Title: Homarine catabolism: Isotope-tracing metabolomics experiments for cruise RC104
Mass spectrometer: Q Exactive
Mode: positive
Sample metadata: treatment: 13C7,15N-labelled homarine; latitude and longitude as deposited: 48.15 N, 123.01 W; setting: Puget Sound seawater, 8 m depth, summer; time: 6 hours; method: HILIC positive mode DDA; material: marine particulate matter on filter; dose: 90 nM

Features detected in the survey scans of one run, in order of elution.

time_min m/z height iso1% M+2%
23.20 184.029 2.0e4 - -
23.20 137.050 1.4e4 - -
23.20 185.026 1.2e4 - -
23.20 497.918 1.1e4 - -
23.20 208.191 1.0e4 - -
23.20 439.994 9.6e3 - -
23.20 167.043 9.6e3 - -
23.20 109.076 9.3e3 - -
23.22 140.004 5.6e4 17 34
23.22 190.956 3.2e4 - -
23.22 101.985 3.1e4 - -
23.22 114.956 1.9e4 - -
23.22 496.917 1.9e4 - -
23.22 216.005 1.8e4 - -
23.22 222.057 1.6e4 - -
23.22 243.016 9.4e3 - -
23.24 200.042 3.6e4 - -
23.24 176.025 3.4e4 - -
23.24 271.008 2.6e4 - -
23.24 501.913 2.0e4 - -
23.24 249.980 1.5e4 - -
23.24 168.050 1.4e4 - -
23.24 331.010 1.2e4 - -
23.24 257.153 1.1e4 - -
23.24 104.049 1.0e4 - -
23.24 649.881 9.9e3 - -
23.24 89.060 9.7e3 - -
23.24 60.064 9.6e3 - -
23.24 254.999 7.1e3 - -
23.24 137.056 7.0e3 - -
23.26 165.064 4.4e4 - -
23.26 226.021 3.1e4 - -
23.26 270.011 2.0e4 - -
23.26 352.980 1.7e4 - -
23.26 204.994 1.0e4 - -
23.26 500.947 9.4e3 - -
23.26 228.105 8.5e3 - -
23.26 115.059 8.0e3 - -
23.26 145.934 7.9e3 - -
23.26 229.950 7.3e3 - -
23.26 169.047 6.7e3 - -
23.29 241.019 5.6e4 - -
23.29 314.000 4.4e4 - -
23.29 184.057 4.0e4 - -
23.29 289.984 2.0e4 - -
23.29 140.015 1.6e4 - -
23.29 141.014 1.5e4 - -
23.29 96.024 1.3e4 - -
23.29 192.954 1.1e4 - -
23.29 186.054 1.1e4 - -
23.29 123.015 1.1e4 - -
23.31 239.985 3.6e4 - -
23.31 157.979 3.2e4 - -
23.31 233.980 2.7e4 - -
23.31 95.546 2.3e4 - -
23.31 131.082 1.6e4 - -
23.31 141.005 1.4e4 - -
23.31 183.035 1.4e4 - -
23.31 134.999 1.3e4 - -
23.31 503.911 1.3e4 - -
23.31 123.394 1.3e4 - -
23.31 309.954 7.9e3 - -
23.31 242.996 7.8e3 - -
23.31 202.997 7.6e3 - -
23.31 188.923 7.6e3 - -
23.31 499.951 6.8e3 - -
23.33 160.012 4.1e4 - -
23.33 156.983 3.0e4 - -
23.33 95.040 1.8e4 - -
23.33 224.037 1.7e4 - -
23.33 203.006 1.1e4 - -
23.33 107.086 8.8e3 - -
23.33 140.126 8.3e3 - -
23.33 134.012 8.1e3 - -
23.33 253.952 8.0e3 - -
23.33 123.016 7.4e3 - -
23.33 125.047 7.0e3 - -
23.36 171.959 3.2e4 - -
23.36 99.041 3.1e4 - -
23.36 307.956 2.3e4 - -
23.36 165.051 1.2e4 - -
23.36 524.896 1.0e4 - -
23.36 201.021 1.0e4 - -
23.36 178.159 9.9e3 - -
23.36 117.139 9.6e3 - -
23.36 88.089 8.2e3 - -
23.38 223.987 3.6e4 - -
23.38 151.035 3.1e4 - -
23.38 140.067 2.8e4 - -
23.38 130.933 2.6e4 - -
23.38 219.971 1.6e4 - -
23.38 121.019 1.2e4 - -
23.38 123.066 1.2e4 - -
23.38 130.159 1.0e4 - -
23.38 308.957 9.3e3 - -
23.40 102.013 3.1e4 - -
23.40 253.965 2.8e4 - -
23.40 237.954 1.2e4 - -
23.40 123.055 1.2e4 - -
23.40 255.962 1.0e4 - -
23.40 126.035 1.0e4 - -
23.40 194.077 9.6e3 - -
23.40 148.112 7.9e3 - -
23.43 132.966 3.9e4 - -
23.43 238.988 3.7e4 - -
23.43 186.036 1.7e4 - -
23.43 114.105 1.5e4 - -
23.43 102.536 1.1e4 - -
23.43 204.942 9.9e3 - -
23.43 98.060 7.5e3 - -
23.45 195.974 5.3e4 - -
23.45 125.020 5.1e4 - -
23.45 167.049 4.6e4 - -
23.45 179.997 3.6e4 - -
23.45 199.996 3.4e4 - -
23.45 267.976 3.2e4 - -
23.45 303.959 2.1e4 - -
23.45 198.007 1.9e4 - -
23.45 238.951 1.7e4 - -
23.45 214.971 1.3e4 - -
23.45 225.984 1.3e4 - -
23.45 200.034 1.0e4 - -
23.45 197.972 1.0e4 - -
23.45 254.965 9.9e3 - -
23.45 313.963 8.1e3 - -
23.45 278.910 7.9e3 - -
23.48 221.023 4.0e4 - -
23.48 154.948 3.9e4 - -
23.48 236.953 3.3e4 - -
23.48 161.050 3.3e4 - -
23.48 77.039 2.5e4 - -
23.48 125.071 2.3e4 - -
23.48 239.964 2.0e4 - -
23.48 311.966 2.0e4 - -
23.48 221.987 1.9e4 - -
23.48 224.987 1.4e4 - -
23.48 269.974 1.3e4 - -
23.48 345.916 1.0e4 - -
23.48 97.008 9.9e3 - -
23.48 126.020 9.2e3 - -
23.48 68.050 9.1e3 - -
23.48 202.918 8.9e3 - -
23.48 117.051 7.9e3 - -
23.48 60.064 7.2e3 - -
23.50 220.919 4.4e4 - -
23.50 222.952 3.7e4 - -
23.50 302.925 3.5e4 30 45
23.50 159.061 3.0e4 - -
23.50 159.008 2.9e4 - -
23.50 368.897 2.4e4 - -
23.50 184.075 1.8e4 - -
23.50 328.904 1.8e4 - -
23.50 245.968 1.6e4 - -
23.50 217.107 1.5e4 - -
23.50 266.942 1.3e4 - -
23.50 268.977 1.2e4 - -
23.50 194.940 1.2e4 - -
23.50 161.041 1.2e4 - -
23.50 224.950 1.1e4 - -
23.50 233.122 1.0e4 - -
23.50 181.163 7.4e3 - -
23.52 178.963 3.0e4 - -
23.52 218.955 2.7e4 - -
23.52 143.055 2.6e4 - -
23.52 236.074 2.3e4 - -
23.52 289.958 1.9e4 - -
23.52 370.895 1.1e4 - -
23.52 73.078 8.9e3 - -
23.55 260.912 4.6e4 - -
23.55 120.033 3.4e4 - -
23.55 326.884 3.1e4 - -
23.55 198.962 2.5e4 - -
23.55 273.126 2.2e4 - -
23.55 392.287 1.2e4 - -
23.55 290.921 1.1e4 - -
23.55 327.918 9.5e3 - -
23.55 262.909 7.9e3 - -
23.57 350.898 5.1e4 30 27
23.57 416.870 4.9e4 25 30
23.57 288.924 3.1e4 - -
23.57 141.139 2.5e4 - -
23.57 264.934 1.7e4 - -
23.57 300.904 1.6e4 - -
23.57 118.123 1.4e4 - -
23.57 526.832 1.1e4 - -
23.57 279.159 1.1e4 - -
23.57 157.133 9.4e3 - -
23.57 220.953 9.3e3 - -
23.59 482.842 2.5e4 - -
23.59 548.814 2.3e4 - -
23.59 131.118 2.1e4 - -
23.59 261.946 1.9e4 - -
23.59 172.958 1.1e4 - -
23.59 90.111 8.6e3 - -
23.61 156.077 1.1e4 - -
23.61 226.053 9.6e3 - -
23.63 172.152 1.5e4 - -
23.63 550.824 1.5e4 - -
23.66 100.051 1.7e4 - -
23.66 100.040 1.1e4 - -
23.66 304.926 1.0e4 - -
23.68 98.991 4.2e4 - -
23.68 114.968 1.6e4 - -
23.68 196.973 1.6e4 - -
23.68 75.094 1.4e4 - -
23.68 550.812 1.1e4 - -
23.70 129.333 3.8e4 - -
23.70 654.778 1.3e4 - -
23.72 142.996 2.2e4 - -
23.72 232.113 1.8e4 - -
23.72 175.054 1.4e4 - -
23.72 96.045 1.3e4 - -
23.72 205.935 1.2e4 - -
23.74 163.978 5.2e4 - -
23.74 65.020 4.9e4 - -
23.74 125.071 2.7e4 - -
23.74 123.010 2.6e4 - -
23.74 310.906 2.1e4 - -
23.74 166.013 1.6e4 - -
23.75 80.980 5.0e4 - -
23.75 134.118 3.7e4 - -
23.75 141.996 3.4e4 - -
23.75 76.040 3.2e4 - -
23.75 126.103 2.9e4 - -
23.75 214.902 2.5e4 - -
23.75 360.884 2.3e4 - -
23.75 140.082 2.2e4 - -
23.75 167.010 2.1e4 - -
23.75 480.822 1.7e4 - -
23.75 69.045 1.5e4 - -
23.77 128.926 4.1e4 - -
23.77 164.034 3.2e4 - -
23.77 213.281 1.9e4 - -
23.77 128.082 1.8e4 - -
23.77 317.078 1.5e4 - -
23.78 87.056 2.6e4 - -
23.78 111.056 2.5e4 - -
23.78 80.948 2.1e4 - -
23.78 89.071 1.8e4 - -
23.80 125.071 3.5e4 - -
23.80 163.996 2.4e4 - -
23.80 382.867 2.3e4 - -
23.80 180.990 1.8e4 - -
23.85 228.941 3.3e4 - -
23.85 219.047 3.2e4 - -
23.85 261.143 2.8e4 - -
23.85 107.071 2.6e4 - -
23.87 144.138 4.1e4 - -
23.87 138.983 3.2e4 - -
23.87 234.077 2.7e4 - -
23.87 117.066 2.2e4 - -
23.89 99.531 5.5e4 - -
23.89 215.087 4.2e4 - -
23.89 160.023 3.9e4 - -
23.89 164.962 3.1e4 - -
23.89 99.056 2.4e4 - -
23.90 286.928 3.0e4 - -
23.90 246.911 2.6e4 - -
23.90 122.071 2.4e4 - -
23.90 170.027 2.3e4 - -
23.92 506.874 5.5e4 - -
23.92 588.871 5.2e4 - -
23.92 477.840 3.1e4 - -
23.92 210.058 2.9e4 - -
23.94 728.320 2.7e4 - -
23.94 129.091 2.2e4 - -
23.95 637.781 3.7e4 - -
23.95 188.948 3.6e4 - -
23.96 374.883 4.0e4 - -
23.96 128.931 3.9e4 - -
23.96 129.057 3.5e4 - -
23.96 78.956 3.1e4 - -
23.96 62.992 3.0e4 - -
23.96 304.248 2.9e4 - -
23.98 128.984 3.4e4 - -
24.00 113.071 4.3e4 - -
24.00 294.912 4.1e4 - -
24.00 110.072 3.9e4 - -
24.00 335.914 3.8e4 - -
24.00 603.814 3.0e4 - -
24.01 128.971 5.1e4 - -
24.01 128.975 4.2e4 - -
24.01 360.884 3.9e4 - -
24.01 214.940 2.6e4 - -
24.03 245.095 4.3e4 - -
24.03 290.884 3.3e4 - -
24.03 186.912 3.0e4 - -
24.03 269.942 2.5e4 - -
24.04 206.943 4.8e4 - -
24.04 488.831 4.3e4 - -
24.04 286.928 4.2e4 - -
24.04 112.087 4.1e4 - -
24.04 448.850 3.7e4 - -
24.04 71.030 2.9e4 - -
24.06 180.940 4.7e4 - -
24.06 253.932 4.6e4 - -
24.06 235.851 4.6e4 - -
24.08 227.970 4.6e4 - -
24.08 671.830 4.4e4 - -
24.08 802.815 3.9e4 - -
24.08 125.071 3.7e4 - -
24.08 91.042 3.7e4 - -
24.08 186.956 2.9e4 - -
24.09 213.282 2.6e4 - -
24.10 254.932 3.4e4 - -
24.10 123.689 3.2e4 - -
24.10 544.829 3.1e4 - -
24.12 550.838 4.5e4 - -
24.12 63.112 4.1e4 - -
24.12 214.940 3.7e4 - -
24.12 665.349 2.7e4 - -
24.13 444.853 5.6e4 - -
24.15 455.865 5.3e4 - -
24.15 266.929 4.5e4 - -
24.15 294.912 3.9e4 - -
24.15 273.735 3.2e4 - -
24.15 276.093 2.9e4 - -
24.16 140.082 5.3e4 - -
24.16 187.947 4.5e4 - -
24.16 124.097 4.0e4 - -
24.19 110.072 4.7e4 - -
24.19 168.379 4.7e4 - -
24.19 169.515 3.8e4 - -
24.21 396.865 4.9e4 - -
24.21 546.793 4.5e4 - -
24.21 86.080 3.6e4 - -
24.22 742.758 4.8e4 - -
24.22 245.095 4.2e4 - -
24.23 77.039 4.7e4 - -
24.25 128.850 5.4e4 - -
24.26 198.185 5.3e4 - -
24.29 219.047 4.5e4 - -
24.30 637.782 4.8e4 - -
24.32 62.973 4.7e4 - -
24.33 569.376 5.4e4 - -
24.33 128.930 5.2e4 - -
24.33 171.113 4.8e4 - -
24.34 242.914 5.3e4 - -
24.34 142.052 4.9e4 - -
24.34 62.853 4.4e4 - -
24.36 123.645 4.0e4 - -
24.37 214.940 4.6e4 - -
24.38 235.852 5.4e4 - -
24.38 740.815 5.3e4 - -
24.40 169.515 5.0e4 - -
24.40 63.112 4.9e4 - -
24.40 425.852 4.8e4 - -
24.42 587.851 5.2e4 - -
24.42 99.531 4.6e4 - -
24.42 78.032 4.2e4 - -
24.42 86.080 4.1e4 - -
24.44 294.912 4.2e4 - -
24.47 480.821 4.3e4 - -
24.47 254.932 4.2e4 - -
24.48 212.074 5.2e4 - -
24.48 694.544 4.2e4 - -
24.50 538.876 5.5e4 - -
24.50 615.813 5.3e4 - -
24.52 678.815 4.7e4 - -
24.52 62.822 3.3e4 - -
24.54 166.064 5.5e4 - -
24.54 113.071 5.0e4 - -
24.55 268.902 5.3e4 - -
24.55 123.644 4.5e4 - -
24.61 123.668 4.1e4 - -
24.62 751.776 5.3e4 - -
24.62 251.944 4.5e4 - -
24.63 554.815 5.3e4 - -
24.63 594.833 5.1e4 - -
24.73 160.023 4.7e4 - -
24.74 824.765 4.5e4 - -
24.77 212.074 4.4e4 - -
24.78 78.032 3.5e4 - -
24.80 73.085 4.5e4 - -
24.81 624.331 3.7e4 - -
24.90 536.841 5.6e4 - -
